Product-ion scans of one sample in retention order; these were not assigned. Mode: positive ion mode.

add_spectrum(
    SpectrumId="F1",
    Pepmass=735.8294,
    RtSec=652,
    data=[(123.041, 323), (226.949, 429), (329.155, 243), (687.138, 309), (687.468, 258), (716.981, 465), (717.233, 679), (717.478, 525), (717.986, 278), (735.829, 9999)]
)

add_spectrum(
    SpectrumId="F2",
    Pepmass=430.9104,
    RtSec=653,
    data=[(90.976, 8847), (123.041, 1505), (137.054, 1087), (158.962, 9999), (197.077, 2199), (209.076, 2392), (226.949, 3100), (255.116, 1421), (295.113, 1865), (429.315, 1788)]
)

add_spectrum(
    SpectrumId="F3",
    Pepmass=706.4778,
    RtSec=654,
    data=[(123.040, 388), (137.055, 243), (158.963, 307), (226.952, 372), (255.117, 259), (329.154, 384), (686.797, 1217), (687.131, 1105), (687.469, 784), (706.478, 9999)]
)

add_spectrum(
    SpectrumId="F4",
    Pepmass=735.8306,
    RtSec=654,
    data=[(123.042, 407), (181.081, 304), (197.077, 309), (226.950, 356), (255.117, 270), (716.984, 618), (717.230, 746), (717.484, 666), (717.731, 472), (735.828, 9999)]
)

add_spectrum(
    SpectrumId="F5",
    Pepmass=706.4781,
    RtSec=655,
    data=[(123.040, 337), (137.056, 175), (158.963, 276), (226.952, 257), (255.118, 186), (329.154, 193), (686.798, 347), (687.132, 436), (687.469, 234), (706.479, 9999)]
)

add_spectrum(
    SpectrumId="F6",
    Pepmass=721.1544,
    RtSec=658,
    data=[(123.039, 374), (685.431, 986), (706.225, 276), (717.483, 1049), (717.736, 1019), (717.985, 825), (718.236, 402), (718.472, 285), (718.971, 287), (721.153, 9999)]
)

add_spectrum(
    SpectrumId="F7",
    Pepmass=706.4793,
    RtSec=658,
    data=[(123.041, 175), (158.965, 105), (181.081, 78), (193.083, 77), (197.077, 82), (226.949, 144), (255.117, 116), (329.155, 85), (686.798, 75), (706.479, 9999)]
)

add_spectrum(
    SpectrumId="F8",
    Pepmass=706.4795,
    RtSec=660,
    data=[(123.039, 75), (197.077, 76), (200.950, 60), (211.093, 54), (226.948, 126), (237.107, 53), (329.154, 60), (551.333, 59), (607.388, 57), (706.479, 9999)]
)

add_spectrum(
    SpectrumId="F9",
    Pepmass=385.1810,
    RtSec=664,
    data=[(121.062, 2966), (123.040, 6684), (137.056, 2484), (181.082, 3208), (183.062, 3967), (195.097, 2163), (197.076, 2502), (223.092, 1824), (237.109, 1960), (255.118, 9999)]
)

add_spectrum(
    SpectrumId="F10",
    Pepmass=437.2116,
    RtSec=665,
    data=[(123.040, 7572), (165.051, 4313), (179.065, 4423), (181.081, 4985), (193.082, 9999), (209.078, 8584), (251.122, 4519), (267.118, 4011), (435.230, 4203), (435.265, 5206)]
)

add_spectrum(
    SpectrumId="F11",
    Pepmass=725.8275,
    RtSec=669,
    data=[(123.041, 303), (255.119, 232), (685.431, 1743), (686.433, 928), (706.143, 365), (706.226, 381), (706.476, 932), (706.815, 250), (722.477, 343), (725.825, 9999)]
)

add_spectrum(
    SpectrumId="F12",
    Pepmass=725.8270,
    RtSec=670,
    data=[(123.041, 254), (137.057, 214), (181.083, 161), (685.433, 1385), (686.437, 594), (706.147, 244), (706.224, 323), (706.482, 469), (706.814, 245), (725.826, 9999)]
)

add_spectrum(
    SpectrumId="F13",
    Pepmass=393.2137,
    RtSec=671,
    data=[(90.976, 3676), (123.042, 5970), (179.066, 4363), (223.092, 6288), (237.106, 4081), (333.167, 4347), (333.199, 4347), (335.183, 5970), (391.200, 7898), (391.242, 9999)]
)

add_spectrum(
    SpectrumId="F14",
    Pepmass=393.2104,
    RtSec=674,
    data=[(123.041, 882), (181.081, 861), (193.082, 1771), (207.097, 882), (209.079, 914), (223.093, 1058), (335.180, 1471), (391.202, 1432), (391.239, 1658), (393.207, 9999)]
)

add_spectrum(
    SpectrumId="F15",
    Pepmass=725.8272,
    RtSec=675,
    data=[(123.041, 177), (137.057, 93), (181.082, 117), (193.083, 92), (237.112, 86), (685.435, 530), (686.436, 246), (706.226, 155), (706.477, 146), (725.827, 9999)]
)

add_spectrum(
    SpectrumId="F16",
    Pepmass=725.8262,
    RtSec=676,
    data=[(123.040, 196), (181.080, 117), (197.078, 84), (209.077, 84), (237.107, 110), (685.431, 518), (686.434, 246), (706.226, 125), (706.482, 119), (725.826, 9999)]
)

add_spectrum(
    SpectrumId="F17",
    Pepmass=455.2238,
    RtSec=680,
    data=[(123.040, 9999), (137.057, 3408), (181.083, 4126), (183.061, 3720), (193.081, 3357), (197.076, 3669), (209.076, 6279), (223.091, 2834), (237.108, 2719), (255.121, 3459)]
)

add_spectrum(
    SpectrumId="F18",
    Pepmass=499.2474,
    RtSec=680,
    data=[(90.977, 3864), (123.041, 9999), (137.056, 4672), (158.962, 7568), (181.082, 9291), (193.082, 4106), (226.950, 4616), (235.129, 4184), (237.109, 6171), (255.120, 4084)]
)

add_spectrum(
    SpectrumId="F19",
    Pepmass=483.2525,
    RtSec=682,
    data=[(123.041, 9999), (179.069, 3371), (181.083, 4377), (195.098, 3479), (209.076, 2885), (223.092, 4174), (237.107, 5805), (293.135, 2837), (481.262, 7343), (483.254, 3298)]
)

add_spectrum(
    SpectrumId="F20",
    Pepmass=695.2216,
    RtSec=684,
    data=[(123.041, 622), (197.077, 399), (223.094, 437), (226.949, 493), (237.108, 487), (692.451, 609), (692.706, 598), (692.951, 459), (693.471, 775), (695.221, 9999)]
)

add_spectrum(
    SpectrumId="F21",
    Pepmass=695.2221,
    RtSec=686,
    data=[(123.041, 655), (181.082, 859), (193.082, 565), (237.107, 635), (255.119, 861), (329.156, 692), (692.463, 631), (692.709, 865), (693.472, 609), (695.221, 9999)]
)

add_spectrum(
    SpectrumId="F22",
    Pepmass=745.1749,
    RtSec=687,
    data=[(123.041, 320), (181.081, 199), (197.076, 223), (385.182, 196), (742.499, 1045), (742.753, 1505), (743.002, 1443), (743.253, 850), (743.506, 575), (745.175, 9999)]
)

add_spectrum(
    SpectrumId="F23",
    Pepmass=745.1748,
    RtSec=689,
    data=[(123.040, 234), (137.056, 145), (197.079, 155), (329.157, 172), (742.501, 1033), (742.753, 1470), (743.004, 1083), (743.254, 818), (743.506, 443), (745.176, 9999)]
)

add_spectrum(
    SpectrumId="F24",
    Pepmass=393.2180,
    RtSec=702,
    data=[(123.041, 4378), (163.072, 4100), (181.084, 5453), (193.081, 6958), (209.077, 5213), (223.093, 3822), (237.106, 3765), (319.183, 4639), (391.202, 9999), (391.242, 9015)]
)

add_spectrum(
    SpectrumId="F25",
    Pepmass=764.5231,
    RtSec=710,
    data=[(123.041, 260), (181.082, 174), (193.084, 167), (195.098, 157), (197.078, 228), (226.949, 140), (329.155, 246), (385.177, 158), (387.198, 145), (764.523, 9999)]
)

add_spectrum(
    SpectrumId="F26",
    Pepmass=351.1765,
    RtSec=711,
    data=[(163.074, 549), (179.066, 561), (181.083, 681), (209.075, 735), (221.115, 604), (291.118, 626), (291.158, 801), (293.136, 921), (349.182, 9999), (351.176, 1559)]
)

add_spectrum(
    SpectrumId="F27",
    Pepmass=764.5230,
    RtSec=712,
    data=[(123.041, 405), (137.056, 217), (181.085, 200), (195.099, 197), (197.078, 211), (253.102, 142), (255.120, 138), (329.154, 205), (403.193, 160), (764.523, 9999)]
)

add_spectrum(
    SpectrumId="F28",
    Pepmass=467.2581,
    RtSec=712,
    data=[(123.041, 9999), (177.090, 3103), (181.083, 3923), (193.082, 4372), (209.078, 3791), (221.114, 2937), (237.110, 4170), (465.237, 5263), (465.282, 3051), (467.260, 3364)]
)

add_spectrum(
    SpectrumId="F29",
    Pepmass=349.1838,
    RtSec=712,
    data=[(193.085, 391), (209.078, 374), (235.094, 424), (291.120, 353), (291.156, 693), (293.135, 454), (347.173, 540), (347.217, 763), (347.253, 525), (349.182, 9999)]
)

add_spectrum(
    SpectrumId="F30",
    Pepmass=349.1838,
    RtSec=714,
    data=[(123.042, 322), (209.078, 358), (221.114, 296), (235.095, 375), (291.154, 444), (293.132, 473), (347.179, 481), (347.220, 360), (347.258, 549), (349.183, 9999)]
)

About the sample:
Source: Mus musculus
Acquired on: maXis
Preparation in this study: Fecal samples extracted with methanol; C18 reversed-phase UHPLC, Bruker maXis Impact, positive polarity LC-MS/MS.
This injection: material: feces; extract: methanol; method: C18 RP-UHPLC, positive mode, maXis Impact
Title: SEED Mouse Fecal
